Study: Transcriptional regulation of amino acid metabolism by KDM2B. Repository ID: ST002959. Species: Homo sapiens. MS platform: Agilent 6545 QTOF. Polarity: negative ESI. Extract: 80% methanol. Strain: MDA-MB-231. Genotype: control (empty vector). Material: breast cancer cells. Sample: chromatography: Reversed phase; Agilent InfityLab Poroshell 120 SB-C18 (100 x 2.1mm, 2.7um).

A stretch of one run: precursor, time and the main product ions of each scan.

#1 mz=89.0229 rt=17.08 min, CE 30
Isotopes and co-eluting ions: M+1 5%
	89.0234=999
	56.2153=115

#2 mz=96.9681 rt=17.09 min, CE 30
	78.9575=999
	70.3562=65

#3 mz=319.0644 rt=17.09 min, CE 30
	174.0221=999
	188.0399=702
	301.0509=653
	302.0508=611
	175.0191=557
	173.0274=539
	214.9946=401
	189.0364=320
	130.0153=286
	287.0397=265
	278.9887=260
	288.0340=253
	80.9640=252
	194.9863=246
	276.0551=231
	298.9919=218
	187.0432=211
	244.0258=208
	131.0124=175
	300.0588=171
	258.9997=153
	234.9991=144

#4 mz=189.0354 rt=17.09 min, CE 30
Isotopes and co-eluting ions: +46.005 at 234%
	100.9519=999
	58.9932=963
	57.9968=485
	101.9500=401
	144.9424=280
	145.9406=246
	143.8644=147
	169.0076=141
	125.0004=127
	128.9949=118
	104.0196=114
	72.9320=95

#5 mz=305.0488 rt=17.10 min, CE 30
	174.0223=999
	287.0396=618
	173.0272=474
	288.0339=453
	175.0195=435
	130.0155=167
	131.0125=164
	145.0287=155
	262.0388=148
	261.0437=137
	244.0290=112
	234.1876=106
	244.9831=99
	264.9925=92
	286.0414=88
	220.9831=78
	243.0309=77
	159.0446=63
	181.0085=61
	154.9916=57
	201.0133=52
	259.0392=48

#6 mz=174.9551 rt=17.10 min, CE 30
	146.9593=999
	174.9555=113
	160.9759=96
	154.9916=95
	118.9648=72
	111.0053=48

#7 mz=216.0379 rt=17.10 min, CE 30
	216.0385=999
	171.0305=316
	86.0084=95
	143.0353=89
	199.0224=57
	87.0052=38
	152.9960=36
	170.0334=31
	133.0091=29
	85.0125=26
	198.0275=26
	197.0033=25
	113.0031=18
	111.0075=17
	176.9972=16
	124.8773=14
	67.9087=13

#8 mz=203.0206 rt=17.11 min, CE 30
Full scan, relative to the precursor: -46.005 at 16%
	158.0109=999
	157.0152=326
	130.0167=175
	129.0199=72

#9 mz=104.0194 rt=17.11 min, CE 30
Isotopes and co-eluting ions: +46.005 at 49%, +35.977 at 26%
	69.8443=999
	97.7227=336
	93.7444=145
	54.7233=135

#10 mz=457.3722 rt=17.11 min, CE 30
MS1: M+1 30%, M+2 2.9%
	457.3710=999
	385.3158=558
	331.2686=234
	313.2576=204
	295.2460=90
	367.3068=86
	386.3148=66
	311.1697=32
	368.3096=27
	131.0166=23

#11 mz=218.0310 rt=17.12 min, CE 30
	218.0311=999
	172.0274=227
	173.0226=220
	87.0052=73
	145.0285=67
	144.0316=64
	86.0087=25
	200.0191=20
	171.0303=19
	201.0160=17
	143.0349=11

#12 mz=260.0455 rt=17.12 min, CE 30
	130.0167=999
	129.0199=601
	217.0358=280
	131.0123=276
	243.0307=129
	218.0309=104
	216.0387=92
	242.0350=88
	260.0465=80
	128.0235=45

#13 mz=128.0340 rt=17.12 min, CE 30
	128.0346=999
	71.4233=400
	97.7218=230
	63.1304=220
	113.9156=216

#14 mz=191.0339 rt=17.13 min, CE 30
	102.9473=999
	146.9373=316
	58.9932=101
	87.9238=54
	170.9862=46
	103.9190=44
	130.0170=42

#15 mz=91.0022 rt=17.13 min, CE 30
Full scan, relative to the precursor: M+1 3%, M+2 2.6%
	70.7192=999
	75.6431=306
	56.2770=243
	57.5350=236

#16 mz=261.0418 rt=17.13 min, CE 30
	130.0153=999
	131.0123=661
	218.0311=275
	129.0199=268
	217.0330=182
	261.0398=112
	243.0308=102
	244.0259=87

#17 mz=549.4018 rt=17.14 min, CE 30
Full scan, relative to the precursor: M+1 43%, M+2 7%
	503.3930=999
	364.9868=403
	473.4919=363
	384.9933=359
	370.9789=343
	281.0420=342
	200.8728=328
	329.2591=318
	60.0515=289

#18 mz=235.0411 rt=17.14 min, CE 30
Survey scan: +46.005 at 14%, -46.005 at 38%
	102.9998=999
	189.0362=602
	218.0311=410
	188.0397=308
	217.0332=297
	214.9941=215
	235.0426=191
	102.0035=190
	89.0034=125
	174.0244=111
	194.9863=111
	175.0194=94
	151.0000=92
	103.9191=90
	170.9858=80
	159.0066=78
	145.0285=78
	104.0196=69
	105.0159=67
	130.0167=59
	131.0124=57
	173.0271=51

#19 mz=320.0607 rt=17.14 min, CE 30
	175.0191=999
	174.0238=759
	302.0500=684
	188.0392=528
	189.0361=441
	288.0334=404
	301.0522=258
	131.0124=226
	276.0551=202
	303.0489=177
	130.0153=167
	289.0288=133
	145.0285=123
	287.0397=117
	254.9866=116
	278.9843=114
	214.9943=106
	238.9959=91
	144.0314=88
	194.9863=88
	166.9918=87
	236.9970=87

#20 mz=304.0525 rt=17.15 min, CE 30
	174.0241=999
	173.0269=850
	287.0392=839
	286.0411=483
	145.0283=352
	144.0314=296
	130.0168=266
	175.0194=223
	261.0398=161
	243.0309=160
	220.9831=141
	234.1879=140
	172.0297=139
	131.0124=134
	244.9831=119
	158.0486=99
	159.0427=97
	264.9925=97
	258.0455=86
	129.0199=84
	154.9916=76
	260.0465=67

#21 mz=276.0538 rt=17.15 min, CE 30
	131.0124=999
	130.0153=709
	145.0285=457
	144.0314=334
	232.0474=280
	233.0431=154
	276.0547=96
	129.0199=85
	258.0453=82
	231.0515=69
	192.9897=54
	244.0255=46

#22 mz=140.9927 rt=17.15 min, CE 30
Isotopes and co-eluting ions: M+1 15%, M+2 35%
	70.3270=999
	97.7190=534
	131.2773=236
	124.6697=226
	64.4216=224
	89.2860=219
	55.1524=184

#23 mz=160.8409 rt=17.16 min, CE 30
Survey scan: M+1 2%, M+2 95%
	160.8404=999
	132.9796=87
	116.9276=64
	105.0159=45
	131.9835=27
	87.0052=18
	120.9890=15
	130.0167=15
	142.9246=15
	115.9881=15
	99.0444=14
	100.9700=13
	99.9869=13
	104.0196=12
	103.1258=11

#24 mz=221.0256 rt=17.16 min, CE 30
	175.0190=999
	174.0240=377
	185.8744=273
	89.0038=198
	145.0284=162
	131.0122=161
	176.0185=80
	154.9916=76
	184.8784=63
	92.9939=53
	177.8445=50
	113.0008=42
	144.0314=42
	103.9191=40

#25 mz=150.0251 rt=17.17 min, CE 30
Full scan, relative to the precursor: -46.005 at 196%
	105.0159=999
	104.0197=591
	131.0122=297
	130.0151=220
	78.9987=57
	129.0199=54
	92.9267=50
	68.9943=44
	58.9931=42

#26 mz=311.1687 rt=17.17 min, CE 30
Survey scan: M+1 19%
	311.1697=999
	290.9869=13
	250.9944=9
	183.0115=8
	271.0010=5
	246.9995=5

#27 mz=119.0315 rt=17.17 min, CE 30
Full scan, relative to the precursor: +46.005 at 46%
	108.0431=999
	102.0389=888
	109.9731=877
	73.0793=857

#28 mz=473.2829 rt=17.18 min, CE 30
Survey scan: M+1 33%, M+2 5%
	473.2866=999
	328.9816=13
	348.9915=11
	271.2296=5

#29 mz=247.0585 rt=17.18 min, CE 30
	247.0584=999
	202.0174=740
	174.0224=556
	201.0219=423
	173.0273=420
	218.0318=158
	219.0267=135
	220.0297=131
	102.0037=122
	226.9919=109
	217.0330=105
	176.9972=93
	102.9998=86
	130.9910=85
	206.9847=82
	101.0210=77
	87.0052=68
	115.0191=57
	156.0124=54
	185.8719=50
	178.9905=46
	112.9837=43

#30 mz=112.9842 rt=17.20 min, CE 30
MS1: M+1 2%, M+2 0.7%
	68.9943=999
	112.9849=45
